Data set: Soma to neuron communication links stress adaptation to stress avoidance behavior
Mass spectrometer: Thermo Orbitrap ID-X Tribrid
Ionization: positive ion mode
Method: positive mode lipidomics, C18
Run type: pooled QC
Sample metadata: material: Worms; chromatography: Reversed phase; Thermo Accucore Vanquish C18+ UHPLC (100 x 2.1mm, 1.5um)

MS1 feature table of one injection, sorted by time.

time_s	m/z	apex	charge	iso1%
1133	905.764	1.5e5	-	-
1135	638.609	2.1e5	-	-
1136	724.645	5.9e5	1	51
1136	772.645	3.3e5	1	55
1136	800.676	1.5e5	-	-
1138	886.692	1.0e6	1	61
1138	914.723	3.7e5	-	-
1139	662.645	9.1e5	-	-
1139	762.661	8.5e5	1	49
1139	702.636	3.8e5	-	-
1139	739.585	2.2e5	-	-
1139	904.760	2.0e5	-	-
1139	804.707	1.7e5	-	-
1141	990.755	1.4e6	1	76
1141	848.676	2.8e5	1	62
1141	913.768	1.5e5	-	-
1142	825.687	1.5e6	1	65
1142	712.681	8.7e5	1	52
1142	700.624	7.7e5	1	56
1142	792.707	6.5e5	1	55
1142	1018.783	6.4e5	1	65
1142	838.682	4.7e5	-	-
1142	912.707	4.3e5	1	57
1142	727.585	4.0e5	-	-
1142	728.655	3.7e5	-	-
1142	830.663	2.2e5	1	61
1142	339.289	1.6e5	-	-
1144	609.582	9.6e5	1	41
1144	802.611	4.0e5	-	-
1144	631.564	2.3e5	-	-
1144	668.619	1.6e5	-	-
1145	781.460	8.9e5	-	-
1145	688.624	4.4e5	-	-
1145	753.697	3.1e5	-	-
1145	376.269	2.2e5	-	-
1147	642.603	1.0e6	1	41
1147	874.692	6.4e5	1	74
1147	725.649	3.7e5	-	-
1147	647.559	3.6e5	-	-
1147	766.692	3.3e5	-	-
1147	701.569	2.3e5	-	-
1148	702.637	9.3e5	1	45
1148	864.765	4.6e5	1	71
1148	767.760	3.9e5	-	-
1148	836.676	2.4e5	1	55
1148	918.775	2.3e5	1	56
1150	650.645	1.7e6	1	48
1150	812.655	9.7e5	1	60
1150	760.645	6.3e5	1	44
1150	674.645	5.6e5	-	-
1150	702.676	3.2e5	-	-
1150	810.660	2.7e5	-	-
1150	737.750	2.7e5	-	-
1150	632.634	2.7e5	-	-
1150	683.676	2.6e5	-	-
1150	596.598	2.6e5	-	-
1150	744.723	2.4e5	-	-
1150	684.614	2.2e5	1	37
1151	712.681	1.7e6	1	55
1153	626.608	4.3e5	-	-
1153	856.679	4.3e5	1	47
1154	862.692	5.5e5	1	63
1154	727.585	4.6e5	1	46
1154	763.656	2.7e5	1	46
1156	966.751	6.4e5	1	71
1156	943.679	2.1e5	1	67
1156	979.751	1.5e5	-	-
1157	798.661	4.2e5	1	54
1157	900.765	3.5e5	1	69
1157	818.723	3.5e5	-	-
1157	789.672	2.9e5	-	-
1157	906.775	2.3e5	1	53
1159	710.629	1.7e6	1	46
1159	776.676	1.5e6	1	58
1159	738.661	8.0e5	1	43
1159	753.600	4.2e5	1	46
1159	780.707	2.4e5	1	45
1159	676.624	1.8e5	-	-
1161	784.718	1.4e6	1	56
1161	719.595	8.6e5	1	49
1161	755.666	8.5e5	1	53
1161	992.770	6.4e5	1	76
1161	798.733	5.6e5	-	-
1161	886.749	1.7e5	1	78
1162	824.676	8.6e5	1	54
1162	676.660	7.2e5	-	-
1162	862.749	3.7e5	1	79
1162	852.708	3.0e5	-	-
1162	812.733	2.1e5	-	-
1162	920.790	1.9e5	1	64
1164	890.780	1.2e6	1	65
1164	926.723	5.4e5	1	71
1164	792.707	5.0e5	-	-
1164	1008.799	4.4e5	1	64
1165	662.645	7.4e5	1	47
1165	786.661	6.4e5	1	56
1165	928.738	5.3e5	1	73
1165	928.796	5.1e5	1	62
1165	732.722	5.1e5	1	41
1165	775.664	4.7e5	-	-
1165	700.660	3.8e5	1	56
1165	848.733	2.3e5	1	46
1165	728.691	2.3e5	-	-
1165	703.671	1.8e5	-	-
1165	770.739	1.7e5	-	-
1165	870.694	1.5e5	-	-
1167	896.749	1.1e6	1	83
1167	868.717	9.4e5	1	61
1167	690.676	4.1e5	1	39
1167	914.781	3.5e5	1	84
1167	833.585	3.2e5	-	-
1167	834.718	1.7e5	-	-
1167	346.259	1.5e5	-	-
1168	652.660	8.1e5	1	40
1168	850.691	5.7e5	1	55
1168	664.624	3.2e5	-	-
1168	692.655	1.9e5	-	-
1170	964.739	1.7e6	1	75
1170	1032.798	8.6e5	1	63
1170	874.749	2.5e5	-	-
1171	932.790	2.3e5	1	57
1171	982.783	2.3e5	1	68
1171	844.678	2.2e5	-	-
1171	934.806	1.6e5	-	-
1173	726.697	1.5e6	1	48
1173	664.660	1.0e6	1	50
1173	774.660	8.4e5	-	-
1174	813.680	6.2e5	-	-
1174	698.629	3.3e5	-	-
1174	753.600	2.4e5	-	-
1174	702.639	1.6e5	-	-
1176	904.796	1.2e6	1	57
1176	806.723	8.1e5	1	61
1176	650.645	7.8e5	1	37
1176	720.723	5.0e5	-	-
1176	741.600	4.7e5	1	58
1176	919.678	2.7e5	-	-
1176	944.764	1.5e5	-	-
1177	800.676	1.5e6	1	55
1177	726.676	1.2e6	-	-
1177	752.676	1.2e6	1	56
1177	718.671	1.1e6	1	48
1177	888.765	6.9e5	1	60
1177	760.718	6.8e5	1	56
1177	794.723	4.7e5	1	52
1177	731.666	3.3e5	-	-
1177	774.733	2.7e5	-	-
1177	729.600	2.6e5	1	44
1177	805.631	1.4e5	-	-
1179	829.710	3.3e5	-	-
1180	968.770	1.4e6	1	80
1180	996.799	6.1e5	1	74
1180	945.694	4.1e5	1	78
1180	1024.830	1.8e5	-	-
1182	760.754	1.2e6	1	55
1182	717.687	8.6e5	1	59
1182	659.634	6.7e5	-	-
1182	858.694	5.3e5	1	48
1182	626.608	3.7e5	-	-
1182	696.686	3.3e5	-	-
1182	654.640	2.9e5	-	-
1182	609.582	2.4e5	-	-
1182	684.613	2.1e5	-	-
1182	927.783	1.9e5	-	-
1183	864.707	1.3e6	1	65
1183	846.754	6.8e5	1	50
1183	678.677	5.5e5	1	61
1183	959.845	2.1e5	-	-
1183	946.808	2.0e5	1	50
1185	931.757	1.1e6	1	30
1185	832.739	1.0e6	1	63
1185	902.780	9.4e5	1	63
1185	767.616	8.1e5	1	49
1185	893.799	6.3e5	-	-
1185	876.765	4.8e5	1	75
1185	970.818	4.3e5	-	-
1185	866.780	3.3e5	1	69
1185	652.624	3.1e5	1	39
1185	432.332	2.3e5	-	-
1185	944.750	1.7e5	-	-
1185	371.316	1.6e5	-	-
1186	809.491	8.7e5	-	-
1186	1016.804	6.2e5	1	63
1186	712.645	4.9e5	1	51
1186	907.678	4.7e5	1	67
1186	1022.815	1.7e5	1	75
1186	1097.919	1.7e5	-	-
1188	838.691	1.3e6	1	56
1188	716.655	9.8e5	1	54
1188	1010.815	9.3e5	1	72
1188	666.676	5.8e5	1	51
1188	994.785	2.8e5	1	90
1189	706.671	9.6e5	1	50
1189	748.718	6.5e5	1	70
1189	984.799	6.2e5	1	63
1189	702.676	5.0e5	1	50
1189	762.733	3.1e5	1	45
1189	942.811	2.9e5	1	73
1189	661.613	2.8e5	-	-
1189	786.733	2.7e5	1	58
